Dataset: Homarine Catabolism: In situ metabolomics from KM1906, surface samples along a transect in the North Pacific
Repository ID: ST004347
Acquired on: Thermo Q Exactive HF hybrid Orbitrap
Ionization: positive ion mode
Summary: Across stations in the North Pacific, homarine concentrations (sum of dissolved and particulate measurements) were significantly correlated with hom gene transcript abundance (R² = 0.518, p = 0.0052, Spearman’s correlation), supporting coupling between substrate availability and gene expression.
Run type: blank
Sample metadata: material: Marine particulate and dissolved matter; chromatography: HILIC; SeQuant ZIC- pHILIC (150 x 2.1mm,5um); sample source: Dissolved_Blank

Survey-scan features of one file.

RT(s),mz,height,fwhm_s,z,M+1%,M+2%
6,236.113,8.8e4,5,-,-,-
7,145.170,1.0e5,4,-,-,-
7,168.946,1.0e5,7,-,-,-
8,88.113,1.3e5,115,-,-,-
8,358.202,7.5e4,48,-,-,-
8,73.079,6.1e4,4,-,-,-
8,103.132,5.5e4,6,-,-,-
8,173.202,5.2e4,4,-,-,-
8,388.212,4.5e4,24,-,-,-
8,66.035,4.3e4,8,-,-,-
8,211.108,3.8e4,21,-,-,-
8,95.019,3.5e4,7,-,-,-
8,286.213,3.4e4,83,-,-,-
8,358.234,3.1e4,25,-,-,-
8,73.932,2.9e4,7,-,-,-
8,142.159,2.3e4,12,-,-,-
9,363.088,1.1e5,6,-,-,-
9,108.081,1.0e5,23,-,-,-
9,95.025,9.2e4,4,-,-,-
9,410.162,8.7e4,5,-,-,-
9,408.146,7.7e4,6,-,-,-
9,365.104,6.0e4,5,-,-,-
9,354.099,4.6e4,13,-,-,-
9,165.139,3.2e4,11,-,-,-
9,384.359,2.5e4,16,-,-,-
10,367.095,6.8e4,6,-,-,-
11,257.153,1.1e5,37,-,-,-
12,285.201,7.7e4,37,-,-,-
12,110.061,2.8e4,26,-,-,-
13,122.060,2.9e4,13,-,-,-
13,213.094,1.7e4,29,-,-,-
14,354.994,2.1e4,15,-,-,-
15,193.002,4.3e4,14,-,-,-
15,186.953,2.6e4,20,-,-,-
16,173.117,2.0e4,20,-,-,-
16,371.327,1.6e4,6,-,-,-
16,141.984,1.6e4,5,-,-,-
17,149.118,4.7e4,41,-,-,-
17,120.056,4.0e4,10,-,-,-
17,123.056,4.0e4,10,-,-,-
17,150.128,3.2e4,13,-,-,-
17,164.137,3.1e4,39,-,-,-
17,141.091,2.4e4,13,-,-,-
17,142.996,2.4e4,14,-,-,-
17,183.030,2.3e4,36,-,-,-
17,356.280,1.9e4,79,-,-,-
17,162.907,1.9e4,8,-,-,-
17,138.092,1.7e4,16,-,-,-
17,383.115,1.6e4,5,-,-,-
18,112.062,1.2e5,14,-,-,-
18,217.089,6.1e4,17,-,-,-
18,436.343,5.5e4,53,-,-,-
18,96.056,5.1e4,9,-,-,-
18,179.064,5.1e4,11,-,-,-
18,343.296,5.0e4,81,-,-,-
18,69.045,3.9e4,19,-,-,-
18,117.103,3.3e4,13,-,-,-
18,85.052,3.2e4,8,-,-,-
18,199.054,2.9e4,20,-,-,-
18,134.097,2.7e4,15,-,-,-
18,84.056,2.3e4,17,-,-,-
18,125.096,1.8e4,9,-,-,-
18,209.013,1.7e4,12,-,-,-
19,708.513,5.2e4,69,-,-,-
19,195.088,3.9e4,69,-,-,-
19,106.066,3.0e4,26,-,-,-
19,178.986,2.8e4,27,-,-,-
19,325.081,2.4e4,20,-,-,-
19,208.935,2.2e4,9,-,-,-
19,113.071,2.2e4,17,-,-,-
19,97.051,1.9e4,12,-,-,-
19,159.092,1.8e4,7,-,-,-
19,394.353,1.6e4,9,-,-,-
19,312.230,5.3e4,25,-,-,-
19,105.045,4.8e4,29,-,-,-
19,148.112,3.6e4,25,-,-,-
19,159.065,2.0e4,27,-,-,-
19,84.045,1.9e4,24,-,-,-
20,141.114,7.7e4,15,-,-,-
20,139.988,4.2e4,53,-,-,-
20,158.097,2.4e4,45,-,-,-
20,304.249,2.3e4,10,-,-,-
20,191.128,2.2e4,27,-,-,-
20,108.045,2.1e4,18,-,-,-
22,186.186,3.4e4,20,-,-,-
22,230.917,1.8e4,30,-,-,-
22,185.117,1.7e4,8,-,-,-
22,207.018,3.8e4,31,-,-,-
22,359.205,1.6e4,9,-,-,-
23,234.134,1.9e4,12,-,-,-
23,113.060,1.8e4,24,-,-,-
23,287.121,1.8e4,45,-,-,-
23,139.076,1.6e4,57,-,-,-
24,279.160,4.6e4,92,-,-,-
24,150.092,2.4e4,13,-,-,-
24,127.112,1.7e4,38,-,-,-
24,232.114,1.6e4,11,-,-,-
25,329.280,3.2e4,21,-,-,-
25,93.045,3.0e4,98,-,-,-
25,152.128,2.5e4,45,-,-,-
25,130.123,1.9e4,16,-,-,-
25,262.238,1.6e4,42,-,-,-
26,286.118,1.2e5,82,-,-,-
26,709.516,2.6e4,47,-,-,-
27,255.075,3.4e4,52,-,-,-
27,77.039,3.4e4,5,-,-,-
27,353.937,2.6e4,21,-,-,-
27,246.243,2.1e4,73,-,-,-
27,355.369,1.8e4,11,-,-,-
27,88.022,1.6e4,23,-,-,-
28,141.114,6.9e4,7,-,-,-
28,142.159,1.6e4,6,-,-,-
29,227.366,2.3e4,8,-,-,-
29,180.102,1.6e4,9,-,-,-
30,384.146,2.1e4,77,-,-,-
30,411.057,1.7e4,16,-,-,-
31,199.144,1.9e4,17,-,-,-
31,181.163,1.7e4,11,-,-,-
32,95.025,1.3e5,27,-,-,-
32,91.051,2.9e4,47,-,-,-
32,181.015,1.9e4,32,-,-,-
32,72.045,1.7e4,33,-,-,-
32,188.027,1.6e4,9,-,-,-
33,191.111,1.8e4,70,-,-,-
33,184.038,3.1e4,30,-,-,-
33,227.363,2.0e4,8,-,-,-
33,396.917,1.9e4,19,-,-,-
33,185.118,1.6e4,6,-,-,-
33,252.026,1.6e4,10,-,-,-
34,126.092,1.6e4,13,-,-,-
35,251.223,1.8e4,20,-,-,-
35,172.145,1.7e4,8,-,-,-
35,80.949,1.6e4,6,-,-,-
36,243.055,3.3e4,66,-,-,-
36,264.160,1.9e4,14,-,-,-
37,256.059,2.5e4,83,-,-,-
38,141.114,7.0e4,16,-,-,-
38,288.113,5.2e4,79,-,-,-
38,84.058,3.7e4,12,-,-,-
38,262.144,1.6e4,12,-,-,-
39,227.201,1.7e4,8,-,-,-
39,381.385,1.7e4,15,-,-,-
39,234.134,1.6e4,6,-,-,-
41,304.249,1.9e4,17,-,-,-
42,212.033,3.6e4,62,-,-,-
42,256.264,3.2e4,19,-,-,-
43,478.866,2.0e4,24,-,-,-
44,82.053,4.3e4,92,-,-,-
45,230.065,1.9e4,15,-,-,-
45,371.328,1.6e4,65,-,-,-
46,330.264,1.6e4,19,-,-,-
47,227.358,2.1e4,13,-,-,-
47,382.131,1.9e4,20,-,-,-
48,78.956,2.3e4,48,-,-,-
48,383.115,2.1e4,62,-,-,-
48,256.166,2.0e4,29,-,-,-
49,125.096,1.6e4,24,-,-,-
50,447.348,1.7e4,18,-,-,-
51,149.014,1.7e4,57,-,-,-
51,251.985,1.6e4,5,-,-,-
52,188.027,1.7e4,47,-,-,-
52,270.038,1.6e4,35,-,-,-
53,157.170,2.5e4,71,-,-,-
55,150.092,1.6e4,5,-,-,-
55,126.092,1.6e4,45,-,-,-
58,355.369,2.1e4,51,-,-,-
58,154.087,1.6e4,40,-,-,-
59,243.207,2.0e4,71,-,-,-
59,322.911,1.7e4,24,-,-,-
59,422.870,1.7e4,46,-,-,-
60,141.114,7.8e4,11,-,-,-
60,227.201,1.7e4,40,-,-,-
63,536.166,3.3e4,33,-,-,-
63,338.057,2.4e4,15,-,-,-
63,262.144,1.9e4,11,-,-,-
63,416.374,1.8e4,50,-,-,-
63,164.067,1.6e4,41,-,-,-
64,411.057,2.1e4,43,-,-,-
64,382.878,2.0e4,60,-,-,-
64,399.892,1.8e4,29,-,-,-
64,234.134,1.6e4,32,-,-,-
64,141.114,7.1e4,8,-,-,-
64,186.953,1.8e4,49,-,-,-
64,140.011,1.6e4,9,-,-,-
65,228.233,4.3e4,89,-,-,-
65,336.326,3.6e4,95,-,-,-
65,111.067,3.3e4,24,-,-,-
65,123.056,2.6e4,16,-,-,-
65,134.097,2.4e4,19,-,-,-
65,150.092,2.0e4,25,-,-,-
65,105.034,2.0e4,57,-,-,-
65,97.051,1.9e4,12,-,-,-
65,126.066,1.6e4,24,-,-,-
65,318.301,1.6e4,41,-,-,-
66,96.045,5.1e4,23,-,-,-
66,96.056,4.9e4,9,-,-,-
66,120.056,4.1e4,10,-,-,-
66,107.061,3.3e4,15,-,-,-
66,226.054,3.2e4,18,-,-,-
66,113.071,3.0e4,13,-,-,-
66,150.128,2.0e4,27,-,-,-
67,400.888,6.0e4,92,-,-,-
67,97.040,5.3e4,29,-,-,-
67,117.066,2.3e4,8,-,-,-
67,227.351,1.9e4,26,-,-,-
67,175.054,1.6e4,7,-,-,-
68,69.045,3.5e4,38,-,-,-
68,110.072,3.1e4,14,-,-,-
68,84.058,3.0e4,40,-,-,-
68,112.051,2.7e4,40,-,-,-
68,106.066,2.5e4,13,-,-,-
68,105.070,2.4e4,17,-,-,-
68,124.112,2.3e4,50,-,-,-
68,262.238,1.9e4,9,-,-,-
68,478.866,1.8e4,36,-,-,-
68,162.985,1.8e4,10,-,-,-
69,72.045,1.8e4,36,-,-,-
70,223.977,4.6e4,86,-,-,-
70,235.081,2.4e4,70,-,-,-
70,401.888,1.8e4,27,-,-,-
70,464.374,1.6e4,22,-,-,-
71,138.066,3.1e4,27,-,-,-
71,185.184,1.7e4,44,-,-,-
72,234.918,3.4e4,75,-,-,-
72,314.148,2.3e4,78,-,-,-
72,354.994,2.1e4,10,-,-,-
72,334.945,2.1e4,54,-,-,-
72,437.346,1.7e4,50,-,-,-
72,284.295,1.6e4,11,-,-,-
73,475.298,2.5e4,80,-,-,-
73,332.186,2.3e4,84,-,-,-
73,302.306,2.0e4,29,-,-,-
73,89.060,1.8e4,31,-,-,-
73,226.211,1.6e4,30,-,-,-
74,65.027,1.7e4,7,-,-,-
74,170.154,1.6e4,22,-,-,-
74,306.182,1.6e4,40,-,-,-
74,367.333,1.6e4,17,-,-,-
76,88.022,1.7e4,46,-,-,-
76,198.149,1.6e4,34,-,-,-
77,304.249,1.9e4,33,-,-,-
78,181.015,1.8e4,6,-,-,-
79,141.091,1.9e4,21,-,-,-
79,60.058,1.7e4,63,-,-,-
80,360.181,2.3e4,35,-,-,-
81,680.482,2.6e4,38,-,-,-
83,399.110,2.4e4,37,-,-,-
83,422.870,1.7e4,8,-,-,-
83,191.128,1.6e4,21,-,-,-
84,141.114,8.0e4,22,-,-,-
84,315.301,3.6e4,93,-,-,-
85,554.177,6.4e4,7,1,43,42
85,629.196,3.7e4,5,-,-,-
85,702.215,3.5e4,6,-,-,-
86,335.011,7.1e4,7,-,-,-
86,628.195,5.2e4,6,-,-,-
86,480.158,5.2e4,7,1,37,-
86,703.216,3.0e4,6,-,-,-
86,776.234,2.9e4,6,1,55,68
86,463.131,2.7e4,6,-,-,-
86,199.049,2.5e4,74,-,-,-
86,371.102,2.4e4,7,-,-,-
87,389.112,3.9e4,7,-,-,-
87,297.083,2.9e4,7,-,-,-
87,391.074,2.9e4,5,-,-,-
88,223.064,3.6e4,7,-,-,-
88,474.894,2.6e4,77,-,-,-
88,493.328,1.9e4,63,-,-,-
88,406.139,1.6e4,5,-,-,-
90,364.197,5.5e4,9,-,-,-
90,473.266,2.2e4,9,-,-,-
91,319.139,4.3e4,9,-,-,-
91,431.385,1.6e4,7,-,-,-
92,312.041,2.2e4,48,-,-,-
92,125.082,2.0e4,53,-,-,-
92,327.008,1.8e4,9,-,-,-
92,488.302,1.7e4,7,-,-,-
93,294.155,3.5e4,9,-,-,-
93,339.088,2.6e4,80,-,-,-
93,329.006,2.5e4,6,-,-,-
93,264.145,1.0e5,8,-,-,-
93,223.096,7.6e4,14,-,-,-
93,277.129,4.5e4,9,-,-,-
93,308.207,4.3e4,10,-,-,-
93,335.979,4.3e4,15,-,-,-
93,382.131,2.0e4,29,-,-,-
93,60.082,1.8e4,20,-,-,-
94,177.055,8.8e4,16,-,-,-
94,222.170,7.1e4,8,-,-,-
94,322.186,6.5e4,7,-,-,-
94,280.176,6.1e4,11,-,-,-
94,266.160,4.1e4,9,-,-,-
94,267.196,3.9e4,9,-,-,-
94,318.028,3.4e4,90,-,-,-
94,150.027,2.4e4,18,-,-,-
94,292.176,2.4e4,6,-,-,-
94,269.175,2.0e4,6,-,-,-
95,292.223,1.1e5,8,-,-,-
95,294.952,8.0e4,28,-,-,-
95,293.196,7.9e4,9,-,-,-
95,171.138,7.4e4,10,-,-,-
95,244.191,6.7e4,14,-,-,-
95,223.169,4.3e4,10,-,-,-
95,294.191,4.2e4,14,-,-,-
95,233.175,4.2e4,9,-,-,-
95,284.222,3.4e4,14,-,-,-
95,251.164,2.6e4,10,-,-,-
95,304.176,2.5e4,9,-,-,-
95,312.254,2.3e4,11,-,-,-
95,250.202,2.3e4,6,-,-,-
95,282.170,2.3e4,11,-,-,-
95,312.217,2.3e4,7,-,-,-
95,234.170,2.3e4,8,-,-,-
95,338.254,2.2e4,5,-,-,-
95,330.228,1.7e4,7,-,-,-
96,205.144,9.0e4,7,-,-,-
96,310.223,9.0e4,11,-,-,-
96,296.207,7.9e4,10,-,-,-
96,279.181,7.4e4,8,-,-,-
96,250.165,6.5e4,9,-,-,-
96,258.207,6.3e4,12,-,-,-
96,239.164,4.8e4,15,-,-,-
96,288.181,4.3e4,13,-,-,-
96,261.110,4.2e4,10,-,-,-
96,221.154,3.9e4,14,-,-,-
96,286.202,3.9e4,17,-,-,-
96,246.134,3.6e4,8,-,-,-
96,269.148,3.2e4,14,-,-,-
96,147.081,2.5e4,9,-,-,-
96,258.054,2.2e4,7,-,-,-
96,241.144,2.1e4,9,-,-,-
96,506.041,1.7e4,5,-,-,-
97,87.045,8.9e4,11,-,-,-
97,213.149,6.4e4,9,-,-,-
97,199.133,5.9e4,9,-,-,-
97,354.099,5.2e4,15,-,-,-
97,324.239,4.1e4,8,-,-,-
97,256.191,3.4e4,15,-,-,-
97,288.290,3.1e4,16,-,-,-
97,302.197,3.0e4,12,-,-,-
97,391.961,2.8e4,5,-,-,-
97,179.143,2.4e4,8,-,-,-
97,167.143,2.3e4,6,-,-,-
97,263.124,2.1e4,6,-,-,-
98,252.181,1.3e5,9,-,-,-
98,230.175,1.2e5,9,-,-,-
98,195.138,1.1e5,10,-,-,-
98,185.118,9.9e4,8,-,-,-
98,157.123,8.6e4,8,-,-,-
98,216.160,7.6e4,12,-,-,-
98,172.170,5.7e4,12,-,-,-
98,313.997,5.2e4,16,-,-,-
98,316.189,4.9e4,13,-,-,-
98,258.170,3.5e4,11,-,-,-
98,153.128,3.0e4,10,-,-,-
98,209.117,3.0e4,14,-,-,-
98,396.917,3.0e4,13,-,-,-
98,227.342,2.5e4,12,-,-,-
98,182.027,2.0e4,7,-,-,-
99,191.164,1.3e5,9,-,-,-
99,266.196,1.2e5,7,-,-,-
99,98.985,1.1e5,8,-,-,-
99,309.228,1.1e5,8,-,-,-
99,192.139,1.0e5,12,-,-,-
99,280.212,8.9e4,8,-,-,-
99,326.254,7.1e4,10,-,-,-
99,123.081,6.8e4,19,-,-,-
99,207.138,4.6e4,7,-,-,-
99,287.179,4.1e4,13,-,-,-
99,276.182,3.2e4,13,-,-,-
99,314.233,2.8e4,12,-,-,-
99,273.254,2.7e4,18,-,-,-
99,155.047,2.7e4,7,-,-,-
99,260.222,2.7e4,4,-,-,-
99,254.139,2.6e4,8,-,-,-
100,221.139,1.0e5,7,-,-,-
100,171.102,8.7e4,10,-,-,-
100,261.121,6.1e4,35,-,-,-
100,197.154,5.6e4,13,-,-,-
100,240.181,4.9e4,16,-,-,-
100,272.143,3.8e4,8,-,-,-
100,272.222,3.6e4,13,-,-,-
100,231.159,2.8e4,5,-,-,-
100,316.212,2.7e4,10,-,-,-
100,272.150,2.1e4,6,-,-,-
101,91.055,1.2e5,45,-,-,-
101,249.170,8.3e4,9,-,-,-
101,109.065,7.6e4,11,-,-,-
101,272.186,5.9e4,15,-,-,-
101,131.107,5.3e4,13,-,-,-
101,91.042,5.2e4,19,-,-,-
101,177.149,5.1e4,6,-,-,-
101,255.159,4.2e4,10,-,-,-
101,181.086,3.8e4,11,-,-,-
101,193.123,3.7e4,12,-,-,-
101,135.081,3.0e4,10,-,-,-
101,274.165,2.9e4,10,-,-,-
101,301.159,2.9e4,8,-,-,-
101,71.050,2.7e4,10,-,-,-
101,88.051,2.5e4,45,-,-,-
